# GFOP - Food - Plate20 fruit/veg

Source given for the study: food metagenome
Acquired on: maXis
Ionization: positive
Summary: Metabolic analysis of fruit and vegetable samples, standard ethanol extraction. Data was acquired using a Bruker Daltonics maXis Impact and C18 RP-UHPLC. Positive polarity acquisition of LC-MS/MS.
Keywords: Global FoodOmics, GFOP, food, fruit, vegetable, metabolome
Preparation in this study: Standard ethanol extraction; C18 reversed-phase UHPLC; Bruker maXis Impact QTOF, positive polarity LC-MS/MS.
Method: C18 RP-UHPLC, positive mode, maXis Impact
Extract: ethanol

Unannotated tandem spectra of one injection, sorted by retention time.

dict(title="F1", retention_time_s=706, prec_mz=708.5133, mz_values=[439.203, 440.202, 495.266, 496.265, 497.267, 551.330, 552.336, 553.334, 607.391, 608.395, 609.404, 663.455, 664.456, 665.465], intensity_values=[7, 5, 56, 16, 4, 91, 39, 8, 100, 40, 10, 100, 40, 9])

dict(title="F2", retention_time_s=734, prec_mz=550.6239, mz_values=[550.629], intensity_values=[100])

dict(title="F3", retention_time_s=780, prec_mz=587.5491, mz_values=[587.470, 587.551], intensity_values=[4, 100])
